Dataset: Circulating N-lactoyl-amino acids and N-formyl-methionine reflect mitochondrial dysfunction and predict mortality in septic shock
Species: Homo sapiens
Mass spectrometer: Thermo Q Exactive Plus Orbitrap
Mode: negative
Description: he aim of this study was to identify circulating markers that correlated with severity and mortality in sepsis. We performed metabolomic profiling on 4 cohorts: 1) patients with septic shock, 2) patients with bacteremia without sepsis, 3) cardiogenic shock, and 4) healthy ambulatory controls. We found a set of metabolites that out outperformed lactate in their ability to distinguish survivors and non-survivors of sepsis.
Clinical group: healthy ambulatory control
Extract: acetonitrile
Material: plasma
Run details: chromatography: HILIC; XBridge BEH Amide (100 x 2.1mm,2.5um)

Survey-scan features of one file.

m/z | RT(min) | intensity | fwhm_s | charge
344.959 | 10.08 | 3.3e4 | 193 | -
298.932 | 10.17 | 9.7e4 | 261 | -
91.030 | 10.25 | 1.7e5 | 55 | -
364.961 | 10.32 | 7.1e4 | 261 | -
282.958 | 10.45 | 1.6e5 | 263 | -
118.918 | 10.47 | 5.5e4 | 129 | -
122.025 | 10.56 | 8.7e4 | 12 | -
380.935 | 10.58 | 4.5e4 | 256 | -
278.001 | 10.67 | 4.5e4 | 131 | -
247.990 | 10.69 | 5.6e4 | 189 | -
122.025 | 10.72 | 8.8e4 | 24 | -
360.935 | 10.87 | 3.2e4 | 222 | -
122.025 | 11.13 | 8.0e4 | 15 | -
191.011 | 11.16 | 5.4e4 | 69 | -
278.932 | 11.16 | 4.6e4 | 213 | -
91.030 | 11.18 | 1.3e5 | 8 | -
178.973 | 11.20 | 5.0e5 | 292 | 1
176.936 | 11.20 | 4.0e4 | 303 | -
260.976 | 11.22 | 1.9e5 | 276 | -
216.929 | 11.22 | 1.0e5 | 277 | -
314.906 | 11.22 | 3.0e4 | 195 | -
91.030 | 11.38 | 1.3e5 | 13 | -
198.918 | 11.44 | 3.3e4 | 255 | -
256.950 | 11.46 | 4.8e4 | 260 | -
122.025 | 11.48 | 8.4e4 | 20 | -
446.964 | 11.51 | 2.9e4 | 239 | -
91.030 | 11.55 | 1.3e5 | 11 | -
246.950 | 11.55 | 4.4e4 | 209 | -
194.947 | 11.57 | 8.1e4 | 271 | -
387.027 | 11.57 | 3.9e4 | 253 | -
174.947 | 11.70 | 3.1e5 | 322 | -
91.030 | 11.73 | 1.2e5 | 12 | -
91.030 | 11.90 | 1.1e5 | 5 | -
191.011 | 12.32 | 7.0e4 | 86 | -
312.891 | 12.32 | 3.1e4 | 94 | -
127.015 | 12.34 | 5.3e4 | 518 | -
191.012 | 12.56 | 7.0e4 | 113 | -
77.016 | 12.56 | 4.0e4 | 460 | -
91.030 | 12.61 | 1.2e5 | 13 | -
190.932 | 12.61 | 3.7e4 | 103 | -
234.914 | 12.67 | 6.6e4 | 127 | -
74.025 | 12.67 | 5.8e4 | 65 | -
191.012 | 12.80 | 5.5e4 | 51 | -
116.972 | 12.80 | 3.4e4 | 7 | -
91.030 | 12.87 | 1.0e5 | 15 | -
116.973 | 12.93 | 4.1e4 | 9 | -
194.897 | 13.24 | 2.9e4 | 33 | -
91.030 | 13.31 | 1.1e5 | 9 | -
143.916 | 13.33 | 1.7e5 | 120 | -
116.973 | 13.33 | 3.8e4 | 30 | -
194.898 | 13.40 | 3.2e4 | 29 | -
351.870 | 13.44 | 3.4e4 | 67 | -
274.891 | 13.51 | 2.9e4 | 55 | -
273.891 | 13.53 | 1.4e5 | 93 | -
191.013 | 13.53 | 4.4e4 | 25 | -
91.030 | 13.59 | 1.1e5 | 14 | -
330.902 | 13.59 | 3.0e4 | 45 | -
192.911 | 13.64 | 2.8e5 | 88 | -
196.904 | 13.64 | 2.3e5 | 83 | -
273.883 | 13.64 | 1.7e5 | 84 | -
252.924 | 13.64 | 1.0e5 | 67 | -
135.030 | 13.64 | 6.9e4 | 7 | -
284.920 | 13.64 | 5.8e4 | 84 | -
428.838 | 13.64 | 3.4e4 | 63 | -
114.934 | 13.66 | 1.6e5 | 93 | -
99.926 | 13.66 | 8.3e4 | 111 | -
270.889 | 13.66 | 4.6e4 | 76 | -
351.859 | 13.70 | 3.6e4 | 74 | -
118.933 | 13.70 | 3.0e4 | 60 | -
173.958 | 13.72 | 4.6e5 | 257 | -
91.030 | 13.72 | 1.2e5 | 14 | -
118.927 | 13.72 | 8.7e4 | 84 | -
197.903 | 13.75 | 3.6e4 | 80 | -
255.881 | 13.77 | 5.8e4 | 97 | -
350.861 | 13.81 | 1.6e5 | 80 | -
194.897 | 13.81 | 3.8e4 | 45 | -
116.973 | 13.83 | 3.4e4 | 17 | -
274.881 | 13.85 | 7.4e4 | 79 | -
135.030 | 13.88 | 6.9e4 | 17 | -
217.003 | 13.90 | 3.2e4 | 62 | -
117.929 | 13.96 | 3.5e5 | 93 | -
196.910 | 13.96 | 7.3e4 | 82 | -
234.976 | 13.99 | 7.6e4 | 137 | -
293.945 | 13.99 | 3.7e4 | 84 | -
116.973 | 14.05 | 3.7e4 | 14 | -
194.915 | 14.05 | 3.5e4 | 91 | -
194.899 | 14.05 | 2.9e4 | 7 | -
91.030 | 14.07 | 1.4e5 | 8 | -
90.010 | 14.07 | 1.3e5 | 77 | -
199.007 | 14.07 | 1.1e5 | 206 | -
176.843 | 14.07 | 3.2e4 | 17 | -
232.925 | 14.10 | 7.0e5 | 139 | -
232.979 | 14.10 | 6.6e5 | 183 | -
233.978 | 14.10 | 6.7e4 | 156 | -
370.869 | 14.10 | 6.6e4 | 105 | 1
135.030 | 14.10 | 5.9e4 | 68 | -
364.889 | 14.10 | 4.5e4 | 97 | -
293.176 | 14.12 | 3.7e5 | 11 | 1
292.946 | 14.12 | 2.0e5 | 142 | -
248.973 | 14.12 | 1.4e5 | 22 | -
132.020 | 14.12 | 6.3e4 | 471 | -
467.141 | 14.12 | 5.6e4 | 9 | 1
92.975 | 14.12 | 2.9e4 | 428 | -
74.025 | 14.16 | 6.6e4 | 28 | -
141.020 | 14.18 | 3.0e4 | 5 | -
185.155 | 14.18 | 2.8e4 | 18 | -
115.040 | 14.21 | 1.8e5 | 550 | -
265.148 | 14.21 | 1.2e5 | 5 | -
100.004 | 14.21 | 8.4e4 | 511 | -
199.171 | 14.21 | 7.2e4 | 12 | -
117.056 | 14.21 | 5.2e4 | 508 | -
269.213 | 14.21 | 3.0e4 | 9 | -
311.169 | 14.23 | 1.5e5 | 7 | 1
87.020 | 14.23 | 1.2e5 | 484 | -
122.025 | 14.23 | 1.1e5 | 176 | -
227.202 | 14.23 | 1.0e5 | 7 | -
136.991 | 14.23 | 5.8e4 | 156 | -
297.153 | 14.23 | 5.1e4 | 7 | -
299.260 | 14.23 | 3.5e4 | 5 | -
297.244 | 14.23 | 3.4e4 | 7 | -
271.228 | 14.23 | 3.4e4 | 7 | -
253.218 | 14.23 | 2.8e4 | 5 | -
325.185 | 14.25 | 1.8e5 | 8 | 1
109.041 | 14.25 | 1.6e5 | 96 | -
106.041 | 14.25 | 1.3e5 | 20 | -
92.026 | 14.25 | 1.3e5 | 81 | -
304.928 | 14.25 | 1.2e5 | 94 | -
339.200 | 14.25 | 1.1e5 | 7 | -
120.057 | 14.25 | 7.6e4 | 17 | -
124.040 | 14.25 | 6.8e4 | 516 | -
281.249 | 14.25 | 6.3e4 | 8 | -
241.218 | 14.25 | 5.8e4 | 8 | -
222.968 | 14.25 | 4.9e4 | 94 | -
128.045 | 14.25 | 4.1e4 | 466 | -
141.031 | 14.25 | 4.0e4 | 461 | -
91.030 | 14.27 | 3.7e5 | 11 | -
118.041 | 14.27 | 1.3e5 | 18 | -
352.213 | 14.27 | 9.1e4 | 8 | 1
130.041 | 14.27 | 8.8e4 | 12 | -
156.001 | 14.27 | 8.1e4 | 462 | -
134.047 | 14.27 | 7.6e4 | 79 | -
116.025 | 14.27 | 6.1e4 | 10 | -
132.057 | 14.27 | 6.0e4 | 16 | -
144.057 | 14.27 | 5.6e4 | 13 | -
235.122 | 14.27 | 4.7e4 | 8 | -
269.249 | 14.27 | 4.6e4 | 5 | -
156.057 | 14.27 | 2.9e4 | 13 | -
181.052 | 14.27 | 2.9e4 | 8 | -
157.052 | 14.29 | 4.5e4 | 14 | -
292.192 | 14.29 | 3.3e4 | 8 | -
130.061 | 14.29 | 2.8e4 | 303 | -
117.046 | 14.29 | 2.8e4 | 14 | -
142.041 | 14.31 | 7.1e4 | 13 | -
172.063 | 14.31 | 2.8e4 | 17 | -
227.005 | 14.34 | 4.6e5 | 130 | -
220.971 | 14.34 | 1.2e5 | 111 | -
228.005 | 14.36 | 4.6e4 | 72 | -
229.002 | 14.36 | 3.9e4 | 63 | -
167.983 | 14.38 | 9.5e4 | 94 | -
156.998 | 14.38 | 5.6e4 | 138 | -
105.047 | 14.38 | 3.1e4 | 50 | -
244.961 | 14.40 | 1.0e5 | 121 | -
285.990 | 14.40 | 7.2e4 | 60 | -
391.289 | 14.40 | 7.0e4 | 8 | 1
173.958 | 14.42 | 5.8e5 | 43 | -
118.918 | 14.47 | 1.6e5 | 28 | -
116.973 | 14.47 | 7.6e4 | 20 | -
262.955 | 14.49 | 6.6e4 | 55 | -
329.031 | 14.51 | 1.2e5 | 43 | -
286.974 | 14.51 | 3.7e4 | 30 | -
351.013 | 14.53 | 5.1e4 | 42 | -
328.985 | 14.53 | 4.2e4 | 30 | -
278.001 | 14.55 | 4.5e4 | 41 | -
184.995 | 14.55 | 3.7e4 | 63 | -
236.953 | 14.58 | 1.2e5 | 114 | -
196.984 | 14.60 | 3.1e4 | 59 | -
313.931 | 14.62 | 1.0e5 | 336 | -
164.012 | 14.62 | 5.0e4 | 47 | -
246.981 | 14.64 | 1.3e5 | 52 | -
336.964 | 14.66 | 4.8e4 | 56 | -
172.964 | 14.66 | 3.8e4 | 85 | -
330.990 | 14.66 | 3.0e4 | 34 | -
358.946 | 14.66 | 2.9e4 | 41 | -
248.987 | 14.69 | 7.5e4 | 56 | -
74.025 | 14.69 | 5.9e4 | 7 | -
257.016 | 14.69 | 4.9e4 | 64 | -
233.924 | 14.71 | 1.1e5 | 130 | -
234.922 | 14.71 | 7.0e4 | 127 | -
374.328 | 14.73 | 7.7e4 | 10 | 1
276.943 | 14.73 | 4.0e4 | 56 | -
314.929 | 14.75 | 5.5e4 | 62 | -
294.888 | 14.77 | 3.1e4 | 76 | -
255.960 | 14.77 | 2.8e4 | 47 | -
179.038 | 14.79 | 2.0e5 | 77 | -
74.025 | 14.79 | 6.0e4 | 5 | -
198.991 | 14.79 | 5.6e4 | 67 | -
292.892 | 14.82 | 2.5e5 | 90 | -
197.994 | 14.82 | 8.1e4 | 62 | -
313.053 | 14.82 | 7.8e4 | 37 | 1
172.950 | 14.82 | 4.9e4 | 72 | -
287.912 | 14.82 | 4.6e4 | 111 | -
136.936 | 14.82 | 3.1e4 | 91 | -
311.902 | 14.84 | 6.5e4 | 88 | -
348.935 | 14.84 | 6.4e4 | 24 | 1
293.891 | 14.84 | 5.2e4 | 75 | -
334.939 | 14.84 | 4.9e4 | 62 | -
310.902 | 14.86 | 3.2e5 | 93 | -
338.895 | 14.86 | 6.0e4 | 35 | -
474.843 | 14.86 | 5.0e4 | 18 | 1
172.952 | 14.86 | 3.8e4 | 37 | -
278.997 | 14.86 | 3.2e4 | 50 | -
417.906 | 14.86 | 3.2e4 | 39 | -
173.958 | 14.88 | 6.7e5 | 33 | -
156.944 | 14.88 | 6.2e4 | 110 | -
414.876 | 14.88 | 5.0e4 | 18 | -
270.935 | 14.88 | 3.7e4 | 55 | -
212.929 | 14.88 | 3.4e4 | 41 | -
144.067 | 14.90 | 5.4e4 | 79 | -
186.077 | 14.90 | 5.1e4 | 47 | -
336.899 | 14.93 | 4.4e5 | 35 | 1
286.912 | 14.93 | 3.0e5 | 118 | -
254.961 | 14.93 | 2.4e5 | 63 | -
156.013 | 14.93 | 1.6e5 | 104 | -
250.982 | 14.93 | 1.5e5 | 71 | -
256.962 | 14.93 | 1.3e5 | 54 | -
288.909 | 14.93 | 1.2e5 | 119 | -
335.902 | 14.93 | 1.1e5 | 35 | -
221.031 | 14.93 | 9.9e4 | 60 | -
396.865 | 14.93 | 6.4e4 | 22 | -
74.025 | 14.93 | 6.1e4 | 8 | -
211.931 | 14.93 | 5.7e4 | 39 | -
171.066 | 14.93 | 4.7e4 | 79 | -
312.899 | 14.93 | 4.4e4 | 89 | -
178.984 | 14.93 | 3.7e4 | 60 | -
268.131 | 14.93 | 3.7e4 | 60 | -
295.086 | 14.93 | 3.2e4 | 39 | -
210.932 | 14.95 | 5.6e5 | 43 | -
209.934 | 14.95 | 1.5e5 | 41 | -
300.968 | 14.95 | 1.4e5 | 45 | -
418.902 | 14.95 | 1.2e5 | 39 | 1
155.947 | 14.95 | 9.6e4 | 102 | -
252.979 | 14.95 | 4.9e4 | 83 | -
360.935 | 14.95 | 4.3e4 | 39 | -
299.972 | 14.95 | 3.5e4 | 46 | -
310.141 | 14.97 | 3.5e4 | 49 | -
167.021 | 14.97 | 3.4e4 | 62 | -
356.899 | 14.97 | 3.1e4 | 42 | -
187.061 | 14.97 | 3.0e4 | 70 | -
137.996 | 14.97 | 3.0e4 | 46 | -
340.924 | 15.01 | 1.5e5 | 53 | -
124.002 | 15.01 | 7.3e4 | 46 | -
277.931 | 15.01 | 4.0e4 | 38 | -
197.958 | 15.01 | 3.3e4 | 41 | -
440.885 | 15.01 | 3.1e4 | 50 | -
288.950 | 15.01 | 2.9e4 | 31 | -
301.968 | 15.01 | 2.9e4 | 42 | -
220.945 | 15.03 | 6.2e4 | 67 | -
145.062 | 15.03 | 3.7e4 | 58 | -
98.025 | 15.06 | 3.6e5 | 85 | -
74.025 | 15.06 | 7.0e4 | 20 | -
240.871 | 15.06 | 4.5e4 | 24 | -
122.025 | 15.08 | 1.0e5 | 57 | -
197.093 | 15.08 | 6.7e4 | 62 | -
180.952 | 15.08 | 4.7e4 | 36 | -
118.970 | 15.08 | 3.4e4 | 64 | -
204.971 | 15.10 | 1.1e5 | 63 | -
176.984 | 15.10 | 1.1e5 | 51 | -
259.921 | 15.10 | 7.5e4 | 46 | -
275.936 | 15.10 | 4.9e4 | 43 | -
145.051 | 15.10 | 3.3e4 | 66 | -
280.958 | 15.10 | 2.9e4 | 46 | -
238.870 | 15.10 | 2.9e4 | 21 | -
116.973 | 15.12 | 9.7e4 | 42 | -
80.917 | 15.12 | 3.3e4 | 67 | -
235.954 | 15.17 | 1.9e5 | 125 | -
276.932 | 15.19 | 2.0e5 | 43 | -
257.925 | 15.19 | 1.0e5 | 45 | -
339.928 | 15.19 | 4.7e4 | 50 | -
311.169 | 15.21 | 1.4e5 | 13 | 1
325.185 | 15.21 | 1.3e5 | 13 | 1
182.989 | 15.21 | 9.8e4 | 54 | -
222.991 | 15.21 | 8.8e4 | 38 | -
339.200 | 15.21 | 7.2e4 | 15 | -
265.148 | 15.21 | 4.8e4 | 20 | -
297.153 | 15.21 | 4.4e4 | 20 | -
258.921 | 15.23 | 4.1e5 | 45 | -
198.954 | 15.23 | 1.1e5 | 39 | -
194.940 | 15.23 | 5.6e4 | 39 | -
164.978 | 15.23 | 4.7e4 | 51 | -
188.966 | 15.23 | 3.4e4 | 32 | -
380.906 | 15.23 | 3.4e4 | 38 | -
98.044 | 15.23 | 3.0e4 | 41 | -
212.075 | 15.25 | 2.3e5 | 75 | -
239.060 | 15.25 | 8.5e4 | 33 | -
260.918 | 15.25 | 4.5e4 | 46 | -
165.041 | 15.28 | 8.7e4 | 37 | -
313.079 | 15.28 | 5.0e4 | 28 | -
144.976 | 15.28 | 4.6e4 | 56 | -
358.881 | 15.28 | 3.4e4 | 34 | -
352.997 | 15.28 | 3.0e4 | 43 | -
114.936 | 15.30 | 9.3e4 | 38 | -
120.017 | 15.30 | 5.5e4 | 38 | -
116.934 | 15.30 | 5.0e4 | 38 | -
215.015 | 15.30 | 3.8e4 | 53 | -
283.265 | 15.32 | 2.7e5 | 20 | 1
112.986 | 15.32 | 2.0e5 | 59 | -
265.075 | 15.32 | 6.0e4 | 80 | -
298.914 | 15.32 | 5.4e4 | 20 | -
96.009 | 15.34 | 2.0e5 | 70 | -
102.038 | 15.34 | 9.9e4 | 76 | -
135.971 | 15.34 | 7.8e4 | 36 | -
267.091 | 15.34 | 4.8e4 | 79 | -
139.976 | 15.34 | 4.6e4 | 32 | -
98.949 | 15.34 | 4.0e4 | 34 | -
91.030 | 15.36 | 4.3e5 | 66 | -
100.986 | 15.36 | 2.9e5 | 63 | -
116.960 | 15.36 | 7.7e4 | 26 | -
92.928 | 15.36 | 4.0e4 | 16 | -
416.022 | 15.36 | 3.0e4 | 30 | -
173.004 | 15.36 | 3.0e4 | 55 | -
77.970 | 15.36 | 2.9e4 | 46 | -
160.950 | 15.36 | 2.8e4 | 36 | -
87.045 | 15.39 | 1.5e5 | 75 | -
72.009 | 15.39 | 1.1e5 | 146 | -
159.010 | 15.39 | 1.1e5 | 22 | -
134.973 | 15.39 | 1.1e5 | 26 | -
96.978 | 15.39 | 9.0e4 | 32 | -
80.012 | 15.39 | 7.0e4 | 29 | -
122.968 | 15.39 | 6.2e4 | 21 | -
330.919 | 15.39 | 4.8e4 | 19 | -
130.931 | 15.39 | 3.4e4 | 33 | -
242.985 | 15.39 | 3.3e4 | 68 | -
97.041 | 15.41 | 5.9e5 | 60 | -
73.030 | 15.41 | 5.5e5 | 166 | -
95.025 | 15.41 | 3.7e5 | 38 | 1
76.970 | 15.41 | 3.6e5 | 49 | -
126.905 | 15.41 | 3.4e5 | 29 | -
93.010 | 15.41 | 2.9e5 | 37 | -
86.025 | 15.41 | 1.8e5 | 54 | -
143.108 | 15.41 | 1.7e5 | 28 | 1
95.981 | 15.41 | 1.3e5 | 36 | -
84.009 | 15.41 | 1.3e5 | 15 | -
126.017 | 15.41 | 1.3e5 | 68 | -
191.108 | 15.41 | 9.9e4 | 19 | -
104.026 | 15.41 | 9.0e4 | 18 | -
281.249 | 15.41 | 7.3e4 | 21 | 1
171.139 | 15.41 | 6.5e4 | 84 | -
77.015 | 15.41 | 6.0e4 | 25 | -
74.962 | 15.41 | 5.7e4 | 16 | -
101.981 | 15.41 | 5.4e4 | 19 | -
119.947 | 15.41 | 4.3e4 | 16 | -
146.966 | 15.41 | 4.3e4 | 14 | -
94.005 | 15.41 | 4.2e4 | 47 | -
158.912 | 15.41 | 4.0e4 | 53 | -
121.014 | 15.41 | 3.7e4 | 38 | -
233.155 | 15.41 | 3.6e4 | 38 | -
316.880 | 15.41 | 3.5e4 | 21 | -
110.000 | 15.41 | 3.5e4 | 13 | -
79.030 | 15.41 | 3.3e4 | 26 | -
215.033 | 15.41 | 3.3e4 | 13 | -
160.912 | 15.41 | 3.1e4 | 87 | -
78.919 | 15.41 | 3.0e4 | 50 | -
167.837 | 15.41 | 2.9e4 | 15 | -
